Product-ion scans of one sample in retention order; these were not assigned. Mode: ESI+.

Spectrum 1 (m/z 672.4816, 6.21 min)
m/e, relative abundance
669.5173, 1.000
670.5267, 0.707
175.1306, 0.205
108.0837, 0.175
507.4174, 0.149
215.1501, 0.134
196.1398, 0.131
101.0907, 0.129
339.2285, 0.123
197.0077, 0.114
340.2302, 0.108
117.0852, 0.097
669.1322, 0.095
166.1203, 0.091
669.6205, 0.091
125.0563, 0.086
621.4085, 0.080
291.2125, 0.073
509.4254, 0.069
187.1235, 0.067
258.0294, 0.067
337.1170, 0.067

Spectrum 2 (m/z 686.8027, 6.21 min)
m/e, relative abundance
686.7930, 1.000
261.1484, 0.169
215.1499, 0.165
574.9415, 0.153
684.6456, 0.153
80.9319, 0.145
282.2791, 0.145
142.1275, 0.133
525.3250, 0.125
684.1436, 0.125
244.1677, 0.117
284.2910, 0.117
422.0234, 0.113
626.9308, 0.113
108.0809, 0.109
252.9701, 0.109
115.0710, 0.105
309.1858, 0.105
493.0789, 0.105
101.0907, 0.101
164.1067, 0.101
173.0770, 0.101

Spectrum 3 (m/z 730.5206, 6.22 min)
m/e, relative abundance
117.0872, 1.000
175.1309, 0.643
215.1478, 0.517
137.1048, 0.429
166.1255, 0.421
108.0828, 0.400
186.1228, 0.387
115.0724, 0.352
99.0754, 0.333
253.8430, 0.331
195.7994, 0.285
233.1753, 0.280
157.1163, 0.261
317.8889, 0.235
447.2887, 0.229
389.2536, 0.211
118.0921, 0.208
505.3336, 0.205
224.1711, 0.195
514.3644, 0.195
234.8327, 0.181
101.0922, 0.179

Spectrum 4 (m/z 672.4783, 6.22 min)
m/e, relative abundance
669.5295, 1.000
670.5263, 0.586
233.1772, 0.241
339.2254, 0.213
507.4143, 0.115
508.4258, 0.115
159.1384, 0.091
195.1488, 0.091
340.2254, 0.089
244.1694, 0.086
509.4240, 0.081
583.4170, 0.072
341.2355, 0.067
447.2940, 0.067
652.5468, 0.067
653.4932, 0.065
514.3691, 0.060
115.0714, 0.058
254.1799, 0.057
206.1413, 0.055
495.0513, 0.055
623.0344, 0.055

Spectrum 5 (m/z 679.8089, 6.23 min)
m/e, relative abundance
365.1360, 1.000
337.1005, 0.304
366.1382, 0.229
338.1098, 0.142
677.1177, 0.139
179.1020, 0.079
467.3052, 0.077
677.4611, 0.075
676.7944, 0.065
448.2954, 0.059
157.1134, 0.057
306.2019, 0.055
286.2051, 0.053
229.1502, 0.052
247.8307, 0.052
273.1857, 0.052
267.1766, 0.050
261.1111, 0.048
381.2519, 0.048
184.1024, 0.047
223.0915, 0.047
195.0937, 0.045

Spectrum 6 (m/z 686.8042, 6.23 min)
m/e, relative abundance
686.8007, 1.000
438.2900, 0.242
409.2714, 0.172
108.0846, 0.147
267.2523, 0.125
261.1317, 0.114
171.1070, 0.110
264.9738, 0.110
636.4127, 0.110
115.0757, 0.099
651.1737, 0.099
158.9874, 0.095
177.1182, 0.095
194.0982, 0.095
313.1995, 0.095
345.1498, 0.095
578.1231, 0.095
668.6650, 0.095
269.1653, 0.092
337.1056, 0.092
346.8069, 0.092
679.4556, 0.092

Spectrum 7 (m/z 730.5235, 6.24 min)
m/e, relative abundance
117.0872, 1.000
233.1759, 0.916
215.1489, 0.820
137.1073, 0.513
195.1491, 0.465
108.0824, 0.420
157.1158, 0.406
447.2975, 0.369
175.1327, 0.330
186.1224, 0.302
87.0393, 0.284
166.1255, 0.279
115.0717, 0.271
563.3896, 0.262
81.0255, 0.211
273.1887, 0.208
679.4555, 0.203
389.2480, 0.194
429.2766, 0.192
398.2766, 0.189
337.1004, 0.183
159.1350, 0.180

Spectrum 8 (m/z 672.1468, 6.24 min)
m/e, relative abundance
669.5294, 1.000
670.5236, 0.874
233.1732, 0.314
115.0718, 0.239
215.1553, 0.218
339.2244, 0.195
99.0762, 0.186
101.0945, 0.183
195.8064, 0.163
507.4209, 0.163
670.5856, 0.154
273.1904, 0.133
175.1305, 0.117
195.1535, 0.112
505.3272, 0.112
668.5975, 0.112
669.6214, 0.110
166.1281, 0.108
669.4670, 0.108
447.3116, 0.106
87.0439, 0.103
234.1755, 0.096

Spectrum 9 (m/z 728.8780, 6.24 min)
m/e, relative abundance
117.0881, 1.000
233.1743, 0.659
186.1236, 0.643
175.1285, 0.592
137.1048, 0.560
166.1302, 0.486
215.1478, 0.466
108.0816, 0.347
118.0896, 0.334
87.0402, 0.328
273.1942, 0.328
291.2204, 0.312
115.0734, 0.296
317.8970, 0.273
447.2952, 0.264
337.1082, 0.235
195.1494, 0.215
679.4405, 0.206
244.1644, 0.199
99.0753, 0.187
456.3130, 0.187
680.4629, 0.183

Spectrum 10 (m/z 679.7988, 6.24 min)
m/e, relative abundance
365.1372, 1.000
337.1042, 0.382
366.1430, 0.145
337.0731, 0.092
677.4638, 0.072
247.8302, 0.070
117.0874, 0.065
186.1250, 0.062
81.0251, 0.061
273.1874, 0.061
321.2006, 0.058
496.3545, 0.058
409.2645, 0.057
380.2486, 0.056
338.1109, 0.055
467.3031, 0.051
255.1638, 0.048
677.1047, 0.048
367.1564, 0.046
525.3732, 0.043
339.1198, 0.041
157.1139, 0.040

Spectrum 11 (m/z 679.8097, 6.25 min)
m/e, relative abundance
365.1381, 1.000
337.1055, 0.554
366.1383, 0.192
438.2912, 0.112
338.1080, 0.106
157.0958, 0.093
496.8260, 0.090
677.4774, 0.080
447.2834, 0.073
467.3055, 0.072
466.3016, 0.062
273.1843, 0.060
603.4069, 0.057
677.1216, 0.056
235.1587, 0.052
337.1551, 0.052
367.1459, 0.052
201.1291, 0.049
108.0839, 0.047
291.3575, 0.046
345.2216, 0.046
371.2233, 0.046

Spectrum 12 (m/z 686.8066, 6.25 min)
m/e, relative abundance
686.8004, 1.000
683.5672, 0.214
683.4973, 0.137
367.7148, 0.128
327.2540, 0.125
380.2505, 0.119
269.2411, 0.107
177.1136, 0.101
683.6339, 0.101
299.0558, 0.098
87.0431, 0.095
679.4669, 0.095
137.1033, 0.092
225.0585, 0.092
444.7608, 0.092
338.0987, 0.089
397.3025, 0.086
118.0885, 0.083
101.0936, 0.080
251.1613, 0.080
309.1114, 0.080
281.1126, 0.077

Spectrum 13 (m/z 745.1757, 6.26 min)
m/e, relative abundance
745.1834, 1.000
117.0878, 0.146
575.4654, 0.123
195.1582, 0.104
137.1032, 0.089
679.4554, 0.087
350.3100, 0.076
430.0905, 0.076
232.1202, 0.074
699.4968, 0.072
640.9394, 0.070
743.5541, 0.070
99.0757, 0.068
415.0349, 0.068
427.2112, 0.068
737.4736, 0.068
576.4684, 0.064
115.0694, 0.062
217.1418, 0.060
506.3539, 0.059
175.1329, 0.057
466.8204, 0.057

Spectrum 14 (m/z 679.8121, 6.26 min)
m/e, relative abundance
365.1376, 1.000
337.1075, 0.397
247.8295, 0.211
366.1409, 0.209
338.1031, 0.170
467.3181, 0.106
438.2835, 0.096
351.2242, 0.085
101.0935, 0.080
409.2680, 0.070
175.1285, 0.061
437.7849, 0.061
677.1295, 0.058
197.1113, 0.057
525.3605, 0.057
81.0253, 0.056
117.0909, 0.056
302.2031, 0.053
468.3202, 0.053
487.3211, 0.050
305.2009, 0.049
421.9265, 0.049

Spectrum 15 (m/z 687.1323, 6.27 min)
m/e, relative abundance
687.1417, 1.000
685.4233, 0.205
685.4865, 0.090
137.1064, 0.074
283.2824, 0.074
584.9814, 0.072
233.1752, 0.068
582.9054, 0.066
214.0342, 0.064
189.1361, 0.062
620.1733, 0.062
595.5620, 0.060
248.1662, 0.058
667.4971, 0.058
684.4650, 0.056
670.7443, 0.054
108.0836, 0.052
166.1346, 0.052
215.1399, 0.052
291.1601, 0.050
512.3186, 0.050
117.0889, 0.048

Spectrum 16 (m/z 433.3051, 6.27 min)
m/e, relative abundance
178.9977, 1.000
197.0079, 0.984
229.0001, 0.726
194.9951, 0.477
213.0045, 0.406
283.0844, 0.328
399.3045, 0.297
281.1062, 0.266
269.1353, 0.242
181.9802, 0.211
193.1895, 0.211
214.9803, 0.211
430.8828, 0.211
250.0615, 0.195
173.0968, 0.187
195.9959, 0.172
299.0645, 0.172
141.1619, 0.164
183.0014, 0.164
297.0916, 0.164
301.0592, 0.164
351.1737, 0.164

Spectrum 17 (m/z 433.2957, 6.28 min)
m/e, relative abundance
433.2978, 1.000
178.9971, 0.200
229.0028, 0.189
281.1060, 0.118
197.0051, 0.114
247.0149, 0.112
194.9853, 0.086
196.9719, 0.086
164.9807, 0.072
180.9778, 0.069
320.9451, 0.069
279.0892, 0.065
275.0175, 0.063
297.0931, 0.063
199.0719, 0.061
211.0919, 0.061
212.9766, 0.061
112.0410, 0.059
297.1128, 0.059
300.1069, 0.059
315.9157, 0.059
161.1336, 0.057

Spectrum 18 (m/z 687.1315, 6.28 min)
m/e, relative abundance
685.4359, 1.000
175.1315, 0.417
443.1774, 0.386
555.2546, 0.346
233.1711, 0.323
496.3304, 0.315
305.1399, 0.307
186.1240, 0.299
99.0796, 0.291
312.9940, 0.283
213.1185, 0.268
248.8309, 0.260
535.0922, 0.260
306.3176, 0.252
300.3110, 0.244
117.0865, 0.236
663.0066, 0.236
684.2864, 0.228
170.0370, 0.220
501.9768, 0.220
408.8393, 0.205
560.3207, 0.205

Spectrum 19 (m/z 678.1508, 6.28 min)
m/e, relative abundance
365.1366, 1.000
337.1042, 0.287
366.1398, 0.194
438.2893, 0.115
496.3252, 0.112
467.3041, 0.101
338.1104, 0.085
248.1624, 0.081
495.3240, 0.067
186.1271, 0.063
524.3401, 0.063
467.8140, 0.060
447.2963, 0.053
525.3552, 0.053
554.8767, 0.053
267.1761, 0.052
526.3511, 0.052
496.8575, 0.051
136.0569, 0.049
408.2721, 0.046
438.7939, 0.046
468.2979, 0.046

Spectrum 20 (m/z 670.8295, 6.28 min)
m/e, relative abundance
117.0876, 1.000
507.4186, 0.385
108.0816, 0.381
508.4209, 0.376
563.3771, 0.314
668.6250, 0.314
291.2173, 0.293
215.1533, 0.238
137.1085, 0.230
166.1267, 0.226
234.1781, 0.218
99.0779, 0.197
337.1076, 0.184
367.2697, 0.180
667.5527, 0.176
602.4702, 0.172
505.3373, 0.167
387.2843, 0.163
195.1481, 0.159
239.0545, 0.155
195.8051, 0.151
157.1244, 0.138

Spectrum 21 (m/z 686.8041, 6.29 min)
m/e, relative abundance
686.8016, 1.000
117.0857, 0.147
175.1304, 0.137
101.0906, 0.114
365.1323, 0.112
683.5997, 0.107
137.1030, 0.095
685.1990, 0.095
285.2415, 0.090
438.2892, 0.082
273.1952, 0.080
679.7999, 0.072
684.6536, 0.070
109.0790, 0.067
505.3537, 0.065
483.3388, 0.063
524.3603, 0.063
233.1784, 0.061
683.3823, 0.061
684.6262, 0.061
261.1285, 0.059
425.3107, 0.059

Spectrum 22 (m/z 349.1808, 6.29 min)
m/e, relative abundance
349.1825, 1.000
347.1693, 0.111
284.9912, 0.105
303.1406, 0.066
233.0140, 0.060
150.0211, 0.057
291.0409, 0.057
233.0771, 0.054
273.0651, 0.051

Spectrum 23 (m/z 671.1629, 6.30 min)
m/e, relative abundance
669.5261, 1.000
166.1270, 0.225
339.2273, 0.176
108.0811, 0.156
175.1305, 0.156
195.1473, 0.153
668.6240, 0.151
117.0865, 0.144
507.4284, 0.137
157.1241, 0.118
233.1763, 0.100
137.1058, 0.090
273.1901, 0.089
447.2948, 0.085
224.1669, 0.081
667.5510, 0.075
215.1442, 0.069
186.1230, 0.066
99.0736, 0.063
264.1846, 0.063
603.4112, 0.063
509.4119, 0.061

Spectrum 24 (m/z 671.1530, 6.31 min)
m/e, relative abundance
669.5268, 1.000
108.0831, 0.389
186.1243, 0.368
166.1259, 0.321
175.1277, 0.305
117.0872, 0.302
81.0271, 0.296
505.3322, 0.254
507.4205, 0.199
115.0709, 0.169
215.1449, 0.165
339.2316, 0.150
447.3001, 0.150
157.1241, 0.148
185.1194, 0.131
667.5433, 0.129
311.2180, 0.121
254.1734, 0.106
233.1658, 0.104
331.2303, 0.102
291.2174, 0.101
668.5554, 0.101

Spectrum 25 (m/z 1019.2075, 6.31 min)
m/e, relative abundance
1019.1933, 1.000
1017.6771, 0.119
505.3530, 0.097
661.1030, 0.088
424.1967, 0.085
699.0234, 0.085
625.2145, 0.079
1016.7587, 0.079
647.5468, 0.073
325.1926, 0.070
581.2047, 0.070
634.3840, 0.070
173.0512, 0.067
686.7902, 0.067
687.2513, 0.067
702.3695, 0.067
997.2269, 0.067
101.0932, 0.064
431.1968, 0.064
960.3542, 0.064
979.5936, 0.064
1016.7262, 0.064

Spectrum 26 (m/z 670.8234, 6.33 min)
m/e, relative abundance
108.0826, 1.000
137.1038, 0.990
117.0882, 0.698
186.1234, 0.648
233.1760, 0.633
507.4200, 0.604
195.1496, 0.584
157.1225, 0.554
215.1429, 0.416
273.1880, 0.411
389.2552, 0.396
81.0280, 0.386
447.3056, 0.381
339.2303, 0.366
166.1253, 0.361
667.5654, 0.361
175.1326, 0.327
621.4150, 0.297
115.0692, 0.257
214.1325, 0.257
651.5140, 0.257
340.2255, 0.233

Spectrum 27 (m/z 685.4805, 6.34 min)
m/e, relative abundance
137.1030, 1.000
682.5920, 0.928
496.3320, 0.812
186.1239, 0.797
175.1348, 0.782
117.0872, 0.739
215.1408, 0.681
99.0765, 0.638
666.6250, 0.550
108.0830, 0.507
117.1055, 0.507
283.2581, 0.507
270.1398, 0.449
328.1748, 0.449
115.0727, 0.420
166.1300, 0.420
245.2345, 0.420
306.2067, 0.420
331.1919, 0.420
377.7090, 0.420
281.8378, 0.406
445.3218, 0.391

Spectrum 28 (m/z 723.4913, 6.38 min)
m/e, relative abundance
663.4533, 1.000
664.4572, 0.373
607.3932, 0.361
685.4349, 0.302
551.3293, 0.233
495.2639, 0.206
608.3951, 0.115
117.0877, 0.092
686.4456, 0.091
665.4578, 0.091
552.3333, 0.089
175.1320, 0.085
439.2024, 0.069
496.2742, 0.051
108.0824, 0.043
609.4024, 0.041

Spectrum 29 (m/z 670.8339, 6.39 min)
m/e, relative abundance
117.0887, 1.000
233.1766, 0.822
137.1058, 0.680
505.3391, 0.628
339.2276, 0.565
389.2534, 0.565
195.1449, 0.544
166.1255, 0.534
215.1477, 0.476
195.8017, 0.455
668.5496, 0.429
175.1262, 0.356
244.1647, 0.356
115.0738, 0.351
273.1958, 0.340
101.0931, 0.335
291.2218, 0.335
81.0288, 0.319
99.0802, 0.319
508.4232, 0.304
447.3003, 0.293
507.4208, 0.283

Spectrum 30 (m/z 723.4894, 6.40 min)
m/e, relative abundance
663.4542, 1.000
607.3895, 0.423
664.4570, 0.391
685.4344, 0.301
551.3305, 0.299
495.2657, 0.224
608.3958, 0.152
552.3318, 0.096
665.4614, 0.094
686.4373, 0.079
117.0881, 0.060
383.1391, 0.059
439.2001, 0.058
496.2677, 0.050

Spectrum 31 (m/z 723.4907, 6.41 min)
m/e, relative abundance
663.4540, 1.000
607.3918, 0.495
664.4575, 0.425
551.3298, 0.276
685.4367, 0.270
495.2671, 0.219
608.3944, 0.165
665.4592, 0.117
552.3320, 0.101
439.2054, 0.099
686.4359, 0.068
496.2685, 0.064
383.1413, 0.059
609.3989, 0.053

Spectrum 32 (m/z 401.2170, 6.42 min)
m/e, relative abundance
352.6795, 1.000
353.6826, 0.347
353.1801, 0.314
399.3093, 0.203
354.1824, 0.158
347.9824, 0.132
389.7059, 0.128
199.0704, 0.118
163.0728, 0.097
361.6900, 0.097
374.6977, 0.097
278.0853, 0.095
354.6770, 0.095
300.1756, 0.092
262.0441, 0.087
346.1838, 0.083
394.9754, 0.083
354.2233, 0.080
378.1070, 0.061
115.9630, 0.059
198.9866, 0.059
358.9910, 0.059

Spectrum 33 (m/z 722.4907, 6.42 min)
m/e, relative abundance
663.4536, 1.000
664.4567, 0.492
607.3928, 0.318
551.3291, 0.202
495.2665, 0.145
685.4368, 0.136
608.3943, 0.129
665.4609, 0.078
552.3318, 0.069
439.2053, 0.060
117.0879, 0.044

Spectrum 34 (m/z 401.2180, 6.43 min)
m/e, relative abundance
352.6781, 1.000
353.1777, 0.382
399.3188, 0.344
354.1799, 0.268
353.6859, 0.182
163.0764, 0.137
378.0001, 0.121
164.0811, 0.108
103.0487, 0.102
391.2052, 0.096
390.2112, 0.089
358.0074, 0.086
380.7163, 0.086
337.1486, 0.083
135.9684, 0.073
262.0405, 0.073
368.0034, 0.073
347.9962, 0.070
375.9618, 0.070
255.9550, 0.067
324.6546, 0.067
371.8960, 0.067

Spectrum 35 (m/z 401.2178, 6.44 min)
m/e, relative abundance
352.6816, 1.000
353.6775, 0.597
368.0022, 0.304
377.9958, 0.286
353.1791, 0.221
389.7147, 0.212
354.1774, 0.196
399.3060, 0.194
163.0740, 0.178
346.9914, 0.167
379.0046, 0.160
399.2434, 0.146
390.2147, 0.115
347.9991, 0.101
354.6780, 0.101
390.7136, 0.095
360.1860, 0.086
361.1874, 0.081
189.1583, 0.079
325.6601, 0.072
348.9854, 0.072
323.1866, 0.070

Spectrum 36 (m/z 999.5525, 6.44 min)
m/e, relative abundance
337.1059, 1.000
685.4368, 0.252
338.1101, 0.214
175.1306, 0.114
117.0870, 0.097
686.4327, 0.091
291.2147, 0.087
349.2605, 0.086
166.1301, 0.077
204.1535, 0.075
157.1228, 0.065
233.1718, 0.064
99.0756, 0.050
687.4192, 0.047
101.0906, 0.044
996.6803, 0.043
158.1185, 0.041

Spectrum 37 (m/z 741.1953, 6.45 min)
m/e, relative abundance
299.0617, 1.000
359.0276, 0.384
503.1047, 0.339
300.0623, 0.332
415.0376, 0.332
429.0832, 0.315
355.0693, 0.281
233.1751, 0.270
504.1135, 0.253
430.0863, 0.244
175.1305, 0.242
554.3776, 0.179
117.0872, 0.166
301.0651, 0.164
305.8720, 0.160
167.0564, 0.158
686.7952, 0.155
687.1535, 0.153
325.2186, 0.147
407.2928, 0.143
225.0429, 0.141
247.8267, 0.141

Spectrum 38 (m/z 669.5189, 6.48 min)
m/e, relative abundance
669.5226, 1.000
667.5516, 0.252
117.0908, 0.250
108.0819, 0.216
175.1293, 0.198
233.1725, 0.188
186.1221, 0.163
195.8041, 0.153
87.0403, 0.149
447.2939, 0.139
176.1303, 0.137
206.1421, 0.137
115.0730, 0.118
166.1277, 0.117
273.1880, 0.109
563.3705, 0.105
157.1208, 0.104
215.1448, 0.102
235.1645, 0.089
244.1640, 0.086
195.1515, 0.085
507.4129, 0.085

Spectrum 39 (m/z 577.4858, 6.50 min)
m/e, relative abundance
577.4794, 1.000
574.4942, 0.097
575.4137, 0.092
270.9974, 0.085
283.0440, 0.080
325.0728, 0.080
365.1316, 0.075
125.0972, 0.071
123.0390, 0.068
574.9141, 0.068
282.2701, 0.063
329.3254, 0.063
223.0976, 0.061
469.2881, 0.058
317.0106, 0.056
412.1866, 0.056
562.4719, 0.056
295.1461, 0.054
109.0975, 0.051
414.1610, 0.051
261.1066, 0.049
337.1066, 0.049

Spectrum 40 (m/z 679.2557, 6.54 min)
m/e, relative abundance
365.1384, 1.000
337.1034, 0.450
366.1386, 0.203
663.4542, 0.106
367.1458, 0.093
338.1092, 0.090
409.7609, 0.089
438.2814, 0.083
467.3067, 0.082
175.1309, 0.072
525.3461, 0.072
410.2713, 0.063
338.1482, 0.061
380.2531, 0.057
302.7127, 0.056
157.1020, 0.055
267.1773, 0.055
409.2630, 0.055
437.7895, 0.054
664.4547, 0.051
99.0744, 0.050
496.3626, 0.049

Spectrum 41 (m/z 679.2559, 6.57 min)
m/e, relative abundance
365.1385, 1.000
337.1068, 0.428
366.1383, 0.240
247.8332, 0.142
267.1823, 0.135
409.2731, 0.094
563.3838, 0.093
157.1018, 0.091
215.1444, 0.090
496.3271, 0.088
439.2982, 0.087
365.0843, 0.076
186.1219, 0.073
380.2458, 0.072
331.2203, 0.064
81.0271, 0.060
495.8247, 0.057
326.8890, 0.055
338.1183, 0.055
368.1620, 0.055
438.2864, 0.055
466.3549, 0.054

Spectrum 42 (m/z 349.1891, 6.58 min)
m/e, relative abundance
335.0938, 1.000
97.0681, 0.750
191.1403, 0.722
308.2109, 0.722
288.1412, 0.639
181.0496, 0.583
240.9050, 0.583
261.1046, 0.555
347.1727, 0.528

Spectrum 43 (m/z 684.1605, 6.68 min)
m/e, relative abundance
108.0821, 1.000
175.1319, 0.985
117.0883, 0.917
233.1736, 0.833
115.0729, 0.549
166.1251, 0.523
87.0383, 0.375
291.2146, 0.345
195.1452, 0.337
682.5815, 0.326
366.1415, 0.318
137.1047, 0.284
680.5665, 0.280
157.1184, 0.239
99.0765, 0.224
221.0819, 0.224
681.5712, 0.224
176.1375, 0.197
231.1531, 0.197
349.2529, 0.193
287.0939, 0.140
136.0991, 0.133

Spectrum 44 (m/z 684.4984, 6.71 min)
m/e, relative abundance
117.0861, 1.000
175.1318, 0.853
166.1260, 0.564
108.0819, 0.514
137.1058, 0.470
233.1736, 0.335
291.2198, 0.292
99.0764, 0.263
115.0733, 0.251
87.0384, 0.248
682.5808, 0.241
337.1032, 0.201
484.3629, 0.198
680.5651, 0.182
366.1446, 0.151
681.0414, 0.147
682.6389, 0.132
177.1221, 0.125
367.2664, 0.125
365.1304, 0.122
173.1167, 0.119
379.2832, 0.116

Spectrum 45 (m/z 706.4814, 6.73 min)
m/e, relative abundance
706.4848, 1.000
365.1342, 0.938
117.0877, 0.285
108.0818, 0.184
483.3594, 0.138
233.1683, 0.129
366.1391, 0.126
408.7650, 0.107
369.1910, 0.101
687.4804, 0.101
233.1071, 0.098
406.9875, 0.095
517.3502, 0.095
703.4916, 0.092
309.2261, 0.086
409.2680, 0.086
325.2125, 0.083
387.2523, 0.083
506.4098, 0.083
573.4583, 0.083
264.2668, 0.080
271.1983, 0.080

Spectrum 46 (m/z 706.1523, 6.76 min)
m/e, relative abundance
365.1351, 1.000
706.1533, 0.983
108.0850, 0.266
195.1524, 0.259
175.1315, 0.229
366.1310, 0.198
117.0925, 0.195
541.2682, 0.157
305.8782, 0.140
465.2462, 0.123
137.1026, 0.119
252.2655, 0.119
703.5196, 0.119
306.0822, 0.113
484.2515, 0.113
232.1172, 0.109
351.2252, 0.109
213.1200, 0.106
704.6240, 0.106
291.2131, 0.102
325.2177, 0.102
407.2987, 0.102

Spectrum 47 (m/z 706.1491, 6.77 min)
m/e, relative abundance
365.1323, 1.000
706.1486, 0.652
366.1516, 0.210
283.2600, 0.170
703.4924, 0.132
447.3022, 0.114
284.2674, 0.102
137.1055, 0.099
118.0835, 0.096
144.0960, 0.096
554.2611, 0.096
273.2087, 0.094
688.6944, 0.094
83.0817, 0.091
88.0462, 0.091
342.7074, 0.091
525.3636, 0.091
224.1729, 0.088
367.0696, 0.088
424.2922, 0.088
671.3702, 0.088
179.0900, 0.085

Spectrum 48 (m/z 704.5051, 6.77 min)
m/e, relative abundance
365.1313, 1.000
366.1359, 0.492
363.9114, 0.368
283.2651, 0.319
281.2500, 0.254
215.1444, 0.249
337.1022, 0.238
175.1311, 0.216
409.2596, 0.216
108.0834, 0.211
351.7447, 0.205
576.9761, 0.200
262.7048, 0.184
364.2400, 0.178
466.3256, 0.178
175.1136, 0.173
291.7379, 0.168
445.7937, 0.157
701.5587, 0.157
438.8088, 0.146
137.1091, 0.141
474.4122, 0.141

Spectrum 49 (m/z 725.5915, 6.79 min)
m/e, relative abundance
663.4543, 1.000
725.5901, 0.692
664.4555, 0.433
607.3919, 0.403
551.3293, 0.384
685.4319, 0.374
496.2695, 0.285
608.4089, 0.259
117.0878, 0.216
439.1992, 0.213
665.4566, 0.197
552.3278, 0.187
495.2662, 0.177
723.5724, 0.151
157.1259, 0.141
327.0784, 0.134
365.9737, 0.121
231.1684, 0.115
81.0243, 0.105
320.1709, 0.105
664.3896, 0.098
702.5106, 0.098

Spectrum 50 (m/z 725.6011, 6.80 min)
m/e, relative abundance
663.4544, 1.000
607.3872, 0.739
551.3399, 0.656
664.4622, 0.652
495.2642, 0.602
608.3942, 0.394
87.0400, 0.295
685.4302, 0.295
117.0802, 0.195
663.5110, 0.183
665.4603, 0.183
291.2039, 0.162
365.1354, 0.158
117.1010, 0.154
193.1472, 0.145
690.7396, 0.145
177.1532, 0.133
235.0970, 0.133
686.4519, 0.133
691.8445, 0.133
722.6461, 0.133
285.2464, 0.116

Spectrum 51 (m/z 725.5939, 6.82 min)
m/e, relative abundance
663.4529, 1.000
725.5856, 0.860
551.3279, 0.400
607.3929, 0.281
664.4491, 0.210
608.4020, 0.137
496.2707, 0.127
685.4225, 0.125
665.4581, 0.119
108.0822, 0.117
552.3257, 0.110
234.1773, 0.108
309.2777, 0.102
166.1234, 0.100
495.2626, 0.100
175.1286, 0.098
439.1993, 0.085
188.1578, 0.073
176.7891, 0.071
643.6237, 0.071
722.4793, 0.071
161.1037, 0.069

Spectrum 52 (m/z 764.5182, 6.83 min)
m/e, relative abundance
764.5250, 1.000
117.0859, 0.242
115.0700, 0.236
283.2650, 0.204
233.1760, 0.192
409.7655, 0.138
554.3552, 0.132
137.1060, 0.120
186.1224, 0.113
356.1961, 0.113
760.9812, 0.110
200.0839, 0.101
302.2052, 0.101
155.1071, 0.097
291.2092, 0.094
498.5820, 0.094
556.7250, 0.091
87.0405, 0.088
195.1456, 0.085
237.0355, 0.085
675.5994, 0.085
273.1870, 0.082

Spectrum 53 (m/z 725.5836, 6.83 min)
m/e, relative abundance
725.5894, 1.000
607.3966, 0.664
663.4503, 0.631
664.4535, 0.519
552.3382, 0.286
495.2624, 0.274
608.3978, 0.269
439.2037, 0.218
685.4321, 0.218
175.1264, 0.183
686.4362, 0.177
423.2118, 0.153
496.2661, 0.124
269.0657, 0.109
551.3438, 0.109
227.1795, 0.106
283.2709, 0.103
317.1862, 0.103
311.2546, 0.097
551.3071, 0.091
253.1077, 0.089
685.4850, 0.089

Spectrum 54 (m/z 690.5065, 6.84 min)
m/e, relative abundance
108.0825, 1.000
233.1753, 0.549
186.1224, 0.523
115.0741, 0.458
195.1508, 0.431
137.1055, 0.402
166.1314, 0.343
505.3298, 0.252
563.3679, 0.242
447.2912, 0.239
283.2674, 0.232
117.0891, 0.216
215.1511, 0.206
679.4530, 0.206
365.1412, 0.203
195.8056, 0.193
273.1841, 0.193
175.1321, 0.170
224.1649, 0.157
262.1989, 0.150
176.1329, 0.137
169.1242, 0.134

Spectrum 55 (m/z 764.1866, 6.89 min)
m/e, relative abundance
764.1926, 1.000
108.0837, 0.212
409.8075, 0.206
757.2004, 0.171
233.1749, 0.168
137.1041, 0.161
175.1301, 0.161
467.3001, 0.136
155.0768, 0.111
289.2078, 0.111
117.0882, 0.108
447.2936, 0.108
756.7701, 0.104
186.1203, 0.098
235.1597, 0.098
296.1627, 0.095
368.1077, 0.092
503.5259, 0.092
118.0923, 0.089
260.1272, 0.089
325.2188, 0.089
467.8193, 0.089

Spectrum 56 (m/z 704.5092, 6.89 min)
m/e, relative abundance
365.1331, 1.000
283.2592, 0.461
101.0944, 0.378
215.1410, 0.337
366.1336, 0.264
157.1181, 0.228
174.0715, 0.202
448.2802, 0.197
225.1624, 0.192
383.1651, 0.192
687.5419, 0.181
253.0320, 0.171
439.2279, 0.171
262.1876, 0.166
590.8771, 0.166
684.1885, 0.166
137.1014, 0.161
166.1237, 0.155
173.1144, 0.155
351.2287, 0.155
159.1375, 0.145
213.7863, 0.145

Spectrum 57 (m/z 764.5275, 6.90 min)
m/e, relative abundance
764.5210, 1.000
186.1197, 0.144
175.1377, 0.139
117.0858, 0.121
210.9725, 0.121
425.2313, 0.121
244.1619, 0.118
554.3709, 0.118
166.1356, 0.107
108.0860, 0.098
365.1771, 0.098
421.9534, 0.093
284.2653, 0.089
467.2929, 0.089
214.1123, 0.087
633.9089, 0.080
422.3635, 0.077
449.2832, 0.073
531.3300, 0.073
658.9164, 0.073
443.9731, 0.071
654.1864, 0.071

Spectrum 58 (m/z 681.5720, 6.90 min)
m/e, relative abundance
365.1377, 1.000
681.5670, 0.372
337.1032, 0.321
117.0865, 0.298
108.0851, 0.217
175.1311, 0.215
137.1082, 0.186
338.1052, 0.181
233.1737, 0.174
366.1409, 0.122
99.0766, 0.115
115.0708, 0.065
118.0836, 0.056
474.4492, 0.047
87.0396, 0.045
409.1930, 0.041
195.1484, 0.040

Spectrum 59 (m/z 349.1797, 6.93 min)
m/e, relative abundance
349.1828, 1.000
347.1644, 0.144
315.1432, 0.076
291.1025, 0.071
158.9570, 0.063
250.1481, 0.061
324.1645, 0.056
347.1284, 0.054
113.0596, 0.051
200.2065, 0.049
197.0600, 0.044
141.1563, 0.041
164.9916, 0.039
263.9628, 0.039

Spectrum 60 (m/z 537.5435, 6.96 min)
m/e, relative abundance
282.2803, 1.000
281.2971, 0.242
299.3098, 0.230
283.2751, 0.219
300.3102, 0.134
310.3164, 0.134
300.2841, 0.122
471.9807, 0.092
231.1257, 0.085
155.1035, 0.083
330.8137, 0.083
245.1203, 0.081
490.7955, 0.081
535.3269, 0.078
381.2057, 0.076
204.9866, 0.074
490.0396, 0.071
93.0664, 0.069
163.1118, 0.069
534.3478, 0.069
211.1416, 0.067
223.2245, 0.062

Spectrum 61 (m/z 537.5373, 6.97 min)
m/e, relative abundance
537.5402, 1.000
282.2798, 0.739
299.3021, 0.475
281.2970, 0.341
300.2899, 0.284
337.1096, 0.151
300.3197, 0.141
471.7931, 0.130
535.5769, 0.120
381.8103, 0.117
268.2612, 0.114
297.2844, 0.114
475.3024, 0.114
283.2854, 0.110
327.1523, 0.107
491.8167, 0.104
499.5009, 0.100
139.1400, 0.087
514.3237, 0.087
160.9714, 0.084
255.2372, 0.084
293.2061, 0.084

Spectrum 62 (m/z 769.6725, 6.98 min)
m/e, relative abundance
769.6738, 1.000
213.0066, 0.168
180.0062, 0.155
117.0870, 0.138
210.9917, 0.130
178.9900, 0.111
194.9943, 0.107
197.0087, 0.099
248.0107, 0.069
215.0042, 0.063
146.1084, 0.058
249.0568, 0.057
273.7080, 0.053
215.9891, 0.052
625.4223, 0.052
209.0115, 0.050
505.3620, 0.050
766.6104, 0.050
164.9839, 0.049
338.6627, 0.049
205.1440, 0.047
137.1030, 0.042

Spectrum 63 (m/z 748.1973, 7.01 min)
m/e, relative abundance
117.0876, 1.000
166.1264, 0.980
175.1310, 0.851
137.1038, 0.568
157.1206, 0.558
108.0840, 0.389
224.1734, 0.389
233.1741, 0.355
317.8854, 0.339
215.1541, 0.279
737.4929, 0.246
99.0759, 0.239
291.2103, 0.219
235.1555, 0.203
115.0734, 0.193
244.1638, 0.189
331.2159, 0.186
273.1902, 0.176
619.4080, 0.173
621.4089, 0.173
310.2921, 0.150
447.2929, 0.136

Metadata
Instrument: maXis
This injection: run type: blank
Data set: DrugMetabolism
